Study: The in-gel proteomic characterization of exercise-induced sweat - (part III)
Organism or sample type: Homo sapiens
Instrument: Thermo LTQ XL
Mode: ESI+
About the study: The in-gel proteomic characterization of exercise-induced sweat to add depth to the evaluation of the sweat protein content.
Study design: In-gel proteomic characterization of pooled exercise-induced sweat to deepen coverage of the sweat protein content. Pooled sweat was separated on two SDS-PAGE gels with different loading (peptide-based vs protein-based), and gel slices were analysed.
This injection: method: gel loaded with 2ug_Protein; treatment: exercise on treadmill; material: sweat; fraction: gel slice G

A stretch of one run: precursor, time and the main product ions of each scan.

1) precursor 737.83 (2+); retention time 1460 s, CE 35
idx	Product m/z	I
1	504.32	6
2	527.21	6
3	592.40	100
4	644.06	10
5	652.85	43
6	663.98	11
7	673.13	14
8	681.94	12
9	702.41	6
10	706.07	7
11	714.92	7
12	719.30	8
13	720.04	21
14	720.72	11
15	728.15	15
16	729.04	6
17	755.58	14
18	847.46	5
19	852.26	8
20	855.69	5
21	856.57	13
22	865.45	32
23	883.51	50
24	971.66	25
25	1143.50	7
26	1157.66	29
27	1253.50	6
28	1271.61	15

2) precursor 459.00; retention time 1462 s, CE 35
idx	Product m/z	I
1	250.00	6
2	331.14	7
3	338.96	40
4	352.06	10
5	383.00	100
6	440.46	4
7	441.38	9
8	442.08	28

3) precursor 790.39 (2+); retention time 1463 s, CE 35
idx	Product m/z	I
1	517.45	21
2	543.56	14
3	552.40	12
4	557.59	18
5	588.39	10
6	607.78	14
7	616.91	20
8	664.71	17
9	673.57	73
10	685.50	100
11	686.65	17
12	717.68	12
13	755.02	15
14	770.36	13
15	771.73	22
16	772.75	33
17	781.35	17
18	828.65	10
19	845.60	82
20	846.68	29
21	974.60	50
22	975.68	16
23	1086.71	10
24	1103.75	39
25	1104.74	28
26	1232.70	32
27	1233.82	13
28	1433.70	13

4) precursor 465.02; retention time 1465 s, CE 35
idx	Product m/z	I
1	445.08	100
2	447.01	29
3	448.10	7

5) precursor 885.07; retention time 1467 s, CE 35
idx	Product m/z	I
1	443.10	14
2	444.18	14
3	445.13	46
4	446.21	13
5	447.07	16
6	460.12	23
7	461.27	14
8	462.19	51
9	463.15	32
10	464.03	79
11	465.04	81
12	467.38	17
13	513.33	89
14	674.30	35
15	687.26	13
16	708.25	21
17	840.32	24
18	841.10	19
19	843.89	27
20	844.82	14
21	854.86	30
22	863.55	20
23	864.40	19
24	865.07	77
25	866.50	100
26	867.33	98
27	868.14	61
28	875.14	18

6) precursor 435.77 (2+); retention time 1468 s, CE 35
idx	Product m/z	I
1	426.90	16
2	472.31	5
3	672.50	18
4	743.55	100
5	744.57	6

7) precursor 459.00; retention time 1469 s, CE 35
idx	Product m/z	I
1	250.06	6
2	331.01	8
3	338.96	39
4	352.07	12
5	382.99	100
6	440.40	5
7	441.30	10
8	442.02	27

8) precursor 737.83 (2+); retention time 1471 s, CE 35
idx	Product m/z	I
1	527.27	8
2	592.37	100
3	619.37	4
4	623.05	4
5	644.00	12
6	652.93	35
7	664.10	9
8	673.09	11
9	682.08	30
10	691.32	6
11	702.36	6
12	705.84	5
13	715.23	4
14	719.19	11
15	720.19	23
16	720.98	9
17	727.99	10
18	728.77	8
19	755.51	15
20	847.53	4
21	851.87	11
22	856.62	6
23	865.41	35
24	883.45	46
25	971.57	16
26	1157.56	21
27	1253.57	6
28	1271.54	14

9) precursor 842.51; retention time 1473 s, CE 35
idx	Product m/z	I
1	254.06	6
2	255.13	13
3	272.30	16
4	282.24	4
5	306.35	5
6	320.13	6
7	323.32	4
8	353.05	8
9	368.30	5
10	385.32	8
11	422.24	7
12	436.18	43
13	454.28	17
14	472.31	12
15	482.42	6
16	507.38	5
17	508.35	6
18	535.24	29
19	553.39	22
20	571.50	11
21	672.55	6
22	780.53	10
23	798.60	72
24	806.59	7
25	807.63	6
26	812.62	19
27	824.61	100
28	825.57	18

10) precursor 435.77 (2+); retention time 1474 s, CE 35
idx	Product m/z	I
1	426.89	18
2	472.42	5
3	672.46	18
4	743.50	100
5	744.50	21

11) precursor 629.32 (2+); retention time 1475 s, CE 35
idx	Product m/z	I
1	255.19	7
2	304.23	4
3	342.20	5
4	403.22	11
5	502.38	15
6	513.40	28
7	514.72	5
8	570.96	10
9	579.81	100
10	580.55	7
11	593.46	6
12	601.48	13
13	610.65	10
14	611.59	13
15	620.44	8
16	657.30	4
17	730.61	10
18	756.42	5
19	817.54	24
20	855.45	6
21	946.57	12
22	1061.68	26
23	1158.81	5

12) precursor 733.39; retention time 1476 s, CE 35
idx	Product m/z	I
1	244.16	50
2	245.09	31
3	262.05	56
4	337.83	22
5	338.46	13
6	342.19	21
7	357.17	24
8	359.13	21
9	377.22	100
10	386.37	16
11	403.27	52
12	404.31	22
13	462.23	21
14	472.43	14
15	490.20	41
16	518.49	18
17	618.48	58
18	656.45	15
19	657.36	27
20	658.50	13
21	675.61	14
22	698.35	13
23	711.18	15
24	714.82	35
25	715.67	56
26	716.51	84
27	723.41	45
28	724.12	90

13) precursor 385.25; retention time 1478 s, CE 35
idx	Product m/z	I
1	158.10	5
2	175.10	94
3	282.10	4
4	298.31	5
5	323.29	11
6	332.30	13
7	341.09	19
8	349.31	100
9	350.33	7
10	351.20	5
11	365.08	6
12	367.12	54
13	368.20	23

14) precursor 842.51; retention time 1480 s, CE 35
idx	Product m/z	I
1	254.01	6
2	255.13	13
3	272.32	13
4	282.09	6
5	306.15	6
6	320.22	5
7	337.15	5
8	353.23	7
9	368.32	5
10	385.35	7
11	422.20	5
12	436.15	45
13	454.21	19
14	472.48	10
15	482.24	6
16	508.37	6
17	535.32	29
18	553.27	20
19	571.46	13
20	672.54	6
21	780.56	9
22	798.54	73
23	800.54	5
24	806.61	4
25	807.58	7
26	812.68	15
27	824.58	100
28	825.73	15

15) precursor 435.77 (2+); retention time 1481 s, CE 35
idx	Product m/z	I
1	426.92	18
2	472.36	6
3	672.52	19
4	743.57	100
5	744.60	13

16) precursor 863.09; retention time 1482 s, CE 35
idx	Product m/z	I
1	443.15	29
2	444.09	13
3	445.07	29
4	550.27	12
5	594.53	10
6	633.39	11
7	651.51	47
8	653.31	12
9	668.34	10
10	733.03	11
11	734.11	15
12	748.79	16
13	769.85	14
14	792.65	31
15	799.12	16
16	806.89	16
17	807.69	11
18	818.84	19
19	819.52	20
20	827.86	13
21	828.70	15
22	837.15	16
23	842.42	31
24	843.76	22
25	844.81	100
26	845.61	63
27	846.42	19
28	847.26	23

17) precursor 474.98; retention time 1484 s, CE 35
idx	Product m/z	I
1	232.06	7
2	263.98	6
3	265.91	46
4	295.88	20
5	296.96	4
6	298.05	11
7	429.97	7
8	439.06	6
9	456.35	5
10	457.21	30
11	458.06	100

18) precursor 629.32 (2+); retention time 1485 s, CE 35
idx	Product m/z	I
1	255.11	7
2	342.16	4
3	403.21	10
4	441.30	4
5	502.40	10
6	513.39	36
7	514.43	5
8	570.81	7
9	579.94	100
10	593.53	6
11	601.46	11
12	610.41	6
13	611.45	17
14	620.38	11
15	657.44	5
16	730.60	9
17	756.40	6
18	817.59	18
19	855.45	6
20	946.65	6
21	1061.64	24

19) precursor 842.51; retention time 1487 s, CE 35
idx	Product m/z	I
1	254.15	6
2	255.18	14
3	272.13	14
4	282.17	6
5	320.26	5
6	323.08	5
7	337.17	5
8	353.12	8
9	368.33	6
10	385.29	7
11	422.22	6
12	436.27	42
13	454.23	19
14	472.38	12
15	482.16	7
16	508.36	5
17	535.25	28
18	553.36	24
19	571.44	11
20	672.46	5
21	780.56	7
22	798.66	77
23	800.71	5
24	806.63	6
25	807.59	6
26	812.65	15
27	824.64	100
28	825.64	15

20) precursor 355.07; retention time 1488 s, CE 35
idx	Product m/z	I
1	266.97	100
2	284.91	16
3	336.97	8
4	339.04	5

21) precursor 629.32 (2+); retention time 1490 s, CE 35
idx	Product m/z	I
1	255.09	10
2	304.20	4
3	342.18	5
4	403.24	9
5	502.38	13
6	513.41	64
7	514.38	12
8	570.90	12
9	579.96	100
10	592.81	5
11	593.50	11
12	601.49	15
13	610.41	12
14	611.41	23
15	612.47	6
16	619.81	6
17	620.46	10
18	657.35	4
19	730.47	8
20	756.43	5
21	817.56	18
22	946.60	13
23	1061.59	23

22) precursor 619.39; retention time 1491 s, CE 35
idx	Product m/z	I
1	175.14	8
2	191.09	13
3	219.04	22
4	259.28	7
5	271.13	23
6	287.14	18
7	288.24	9
8	332.12	49
9	342.29	7
10	384.40	21
11	401.38	12
12	417.36	11
13	445.32	13
14	454.95	7
15	505.05	25
16	553.96	8
17	555.05	9
18	562.11	7
19	572.87	7
20	574.86	7
21	583.09	12
22	584.38	30
23	585.52	10
24	600.58	24
25	601.40	72
26	602.43	100
27	609.51	35
28	610.35	14

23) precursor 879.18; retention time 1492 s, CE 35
idx	Product m/z	I
1	459.18	22
2	460.17	16
3	473.22	9
4	513.56	10
5	649.35	12
6	652.29	9
7	666.04	21
8	667.12	45
9	683.65	14
10	684.30	92
11	750.50	13
12	796.10	10
13	799.97	9
14	808.85	13
15	809.93	9
16	834.42	8
17	835.32	15
18	842.56	14
19	843.50	18
20	845.08	11
21	846.67	8
22	847.90	8
23	849.14	9
24	852.37	11
25	860.45	62
26	861.26	41
27	862.01	100
28	865.36	9

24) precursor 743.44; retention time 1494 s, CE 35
idx	Product m/z	I
1	254.24	5
2	255.15	25
3	272.23	13
4	320.17	19
5	337.13	15
6	355.22	4
7	368.35	4
8	385.36	5
9	436.23	17
10	454.27	12
11	472.29	8
12	571.56	5
13	664.53	6
14	681.43	6
15	699.53	50
16	707.56	5
17	708.50	4
18	713.48	10
19	725.46	100
20	726.60	13

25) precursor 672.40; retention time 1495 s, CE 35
idx	Product m/z	I
1	212.16	5
2	254.55	5
3	255.19	31
4	270.07	8
5	272.12	13
6	288.15	4
7	368.30	5
8	383.19	4
9	385.41	5
10	472.41	6
11	593.51	6
12	610.42	5
13	628.52	100
14	637.41	7
15	642.46	8
16	654.44	35
17	655.45	15

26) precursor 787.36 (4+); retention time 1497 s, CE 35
idx	Product m/z	I
1	298.04	7
2	438.23	5
3	509.32	7
4	513.40	50
5	514.36	10
6	527.26	4
7	737.44	4
8	769.25	7
9	770.20	4
10	814.50	4
11	868.90	9
12	872.95	7
13	873.93	12
14	874.58	100
15	879.21	40
16	898.27	17
17	921.36	5
18	927.18	22
19	950.86	14
20	974.61	39
21	1045.67	4
22	1054.84	34
23	1055.71	7
24	1104.96	6
25	1133.82	8
26	1204.81	8
27	1205.55	4
28	1311.59	5

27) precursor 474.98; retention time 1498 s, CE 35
idx	Product m/z	I
1	232.03	10
2	263.92	6
3	265.97	66
4	295.94	23
5	296.96	6
6	297.93	14
7	338.86	5
8	429.87	12
9	439.06	5
10	456.36	10
11	457.31	38
12	458.09	100

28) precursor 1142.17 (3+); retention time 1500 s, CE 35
idx	Product m/z	I
1	513.39	49
2	514.47	8
3	787.61	6
4	805.38	8
5	945.72	5
6	974.55	5
7	1043.67	10
8	1044.35	20
9	1046.69	7
10	1049.90	100
11	1078.86	5
12	1096.36	6
13	1105.16	7
14	1123.71	19
15	1124.40	10
16	1125.03	10
17	1302.51	6
18	1308.93	5
19	1310.66	59
20	1311.26	54
21	1312.10	6
22	1317.91	37
23	1346.61	11
24	1390.18	28
25	1425.19	8
26	1425.83	10
27	1448.21	8
28	1456.99	90

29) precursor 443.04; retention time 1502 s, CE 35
idx	Product m/z	I
1	155.95	7
2	200.01	36
3	232.01	10
4	264.99	29
5	265.96	100
6	323.05	16
7	336.07	13
8	425.29	18
9	426.11	44

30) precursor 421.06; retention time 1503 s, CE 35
idx	Product m/z	I
1	210.03	100
2	403.06	9
3	404.07	34

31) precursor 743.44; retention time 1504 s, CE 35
idx	Product m/z	I
1	254.24	5
2	255.20	22
3	272.12	13
4	320.14	18
5	337.06	14
6	341.26	4
7	385.25	5
8	436.21	16
9	454.22	12
10	472.34	8
11	571.45	5
12	664.54	6
13	681.54	5
14	699.50	48
15	707.46	5
16	708.43	4
17	713.51	9
18	725.52	100
19	726.59	12

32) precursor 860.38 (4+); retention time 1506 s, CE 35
idx	Product m/z	I
1	513.39	10
2	786.67	5
3	791.25	100
4	805.30	7
5	879.11	23
6	883.77	8
7	902.83	10
8	931.82	21
9	955.45	14
10	976.40	5
11	979.15	8
12	1054.62	14
13	1061.83	8

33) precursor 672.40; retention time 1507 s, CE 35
idx	Product m/z	I
1	212.07	5
2	255.13	35
3	270.12	9
4	272.15	13
5	368.34	4
6	383.14	4
7	385.28	5
8	454.39	4
9	472.30	6
10	593.44	7
11	610.49	5
12	628.43	100
13	637.56	7
14	642.47	6
15	654.49	33
16	655.46	15

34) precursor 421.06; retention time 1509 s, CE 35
idx	Product m/z	I
1	210.00	100
2	403.04	10
3	404.06	32

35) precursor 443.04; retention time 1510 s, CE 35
idx	Product m/z	I
1	156.11	7
2	199.99	35
3	232.13	10
4	264.97	28
5	266.03	100
6	323.00	15
7	334.01	4
8	336.02	13
9	424.32	5
10	425.37	19
11	426.19	53

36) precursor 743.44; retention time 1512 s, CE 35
idx	Product m/z	I
1	254.10	5
2	255.14	25
3	272.14	15
4	320.19	19
5	337.10	15
6	341.05	4
7	355.12	5
8	385.26	5
9	436.20	16
10	454.24	13
11	472.33	7
12	571.42	7
13	664.49	6
14	681.46	6
15	699.53	54
16	707.60	6
17	708.55	4
18	713.50	9
19	725.50	100
20	726.63	14

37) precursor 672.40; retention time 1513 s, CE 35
idx	Product m/z	I
1	212.21	5
2	255.10	36
3	270.17	7
4	272.22	11
5	385.30	5
6	472.47	5
7	593.46	5
8	610.45	5
9	628.45	100
10	637.50	7
11	642.52	8
12	654.58	30
13	655.58	15

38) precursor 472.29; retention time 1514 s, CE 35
idx	Product m/z	I
1	140.05	9
2	158.12	11
3	175.08	23
4	212.14	14
5	254.61	35
6	255.22	100
7	272.26	50
8	280.29	8
9	425.45	5
10	426.22	8
11	427.10	6
12	436.36	6
13	437.33	5
14	442.39	24
15	454.27	27
16	455.27	17

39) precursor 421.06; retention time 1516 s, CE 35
idx	Product m/z	I
1	210.03	100
2	403.23	12
3	404.11	31

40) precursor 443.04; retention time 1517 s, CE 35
idx	Product m/z	I
1	156.07	6
2	200.00	34
3	232.09	10
4	264.97	29
5	265.98	100
6	323.04	16
7	333.97	5
8	336.09	12
9	424.15	5
10	425.30	22
11	426.14	50

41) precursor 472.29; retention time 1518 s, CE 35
idx	Product m/z	I
1	140.05	6
2	158.09	10
3	175.14	19
4	212.06	14
5	254.32	11
6	255.19	100
7	272.13	38
8	280.19	7
9	426.24	7
10	427.17	5
11	436.28	5
12	442.31	18
13	454.29	20
14	455.22	12

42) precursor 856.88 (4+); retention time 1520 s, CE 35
idx	Product m/z	I
1	513.39	11
2	783.15	5
3	787.72	100
4	788.69	4
5	805.37	6
6	874.49	17
7	878.79	4
8	879.41	5
9	898.08	12
10	927.21	23
11	950.78	17
12	974.50	8
13	1049.88	14

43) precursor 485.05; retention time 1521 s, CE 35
idx	Product m/z	I
1	232.06	7
2	266.01	5
3	308.08	5
4	336.04	17
5	379.07	14
6	425.09	100
7	466.17	6
8	467.09	7
9	468.06	6

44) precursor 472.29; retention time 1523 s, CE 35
idx	Product m/z	I
1	140.03	7
2	158.08	9
3	175.16	19
4	212.09	13
5	254.24	10
6	255.16	100
7	272.13	40
8	280.26	7
9	426.19	9
10	436.28	5
11	442.30	17
12	454.21	22
13	455.21	12

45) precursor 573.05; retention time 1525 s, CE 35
idx	Product m/z	I
1	178.01	6
2	210.07	100
3	255.11	9
4	256.18	5
5	383.07	15
6	403.42	5
7	404.09	5
8	421.00	5
9	459.02	57
10	542.45	4
11	554.52	27
12	555.18	14
13	555.96	64

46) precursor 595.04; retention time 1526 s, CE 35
idx	Product m/z	I
1	231.99	17
2	265.00	12
3	266.09	67
4	352.06	43
5	384.05	7
6	386.13	16
7	418.05	100
8	419.08	5
9	443.18	5
10	472.08	14
11	475.03	46
12	481.27	5
13	488.24	8
14	513.26	6
15	561.04	5
16	576.50	10
17	577.40	29
18	578.14	31

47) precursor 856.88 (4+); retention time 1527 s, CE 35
idx	Product m/z	I
1	513.40	12
2	647.31	5
3	783.31	7
4	787.27	26
5	787.89	100
6	788.81	7
7	805.41	7
8	874.52	19
9	878.85	5
10	879.48	4
11	898.10	14
12	927.19	26
13	950.90	22
14	974.47	7
15	1049.99	17
16	1054.90	7

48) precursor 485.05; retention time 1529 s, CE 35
idx	Product m/z	I
1	232.06	8
2	266.12	5
3	288.14	5
4	336.01	19
5	379.13	13
6	425.07	100
7	466.30	5
8	467.28	6
9	468.14	4

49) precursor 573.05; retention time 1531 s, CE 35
idx	Product m/z	I
1	178.12	6
2	210.07	100
3	255.00	6
4	383.13	6
5	404.02	5
6	421.01	6
7	458.60	4
8	459.23	23
9	554.42	13
10	555.33	28
11	556.10	43

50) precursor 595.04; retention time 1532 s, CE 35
idx	Product m/z	I
1	232.05	17
2	264.97	13
3	266.10	66
4	352.16	43
5	383.98	7
6	386.08	14
7	418.04	100
8	419.05	6
9	443.05	5
10	458.95	4
11	472.15	15
12	475.10	43
13	480.98	4
14	488.17	8
15	513.21	4
16	561.10	5
17	576.38	10
18	577.41	23
19	578.16	32

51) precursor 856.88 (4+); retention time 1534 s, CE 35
idx	Product m/z	I
1	513.38	11
2	647.39	4
3	783.40	4
4	786.98	17
5	787.75	100
6	805.37	8
7	874.44	16
8	879.32	5
9	898.12	11
10	927.12	22
11	950.47	10
12	951.10	7
13	974.60	8
14	1049.91	12
15	1054.76	7
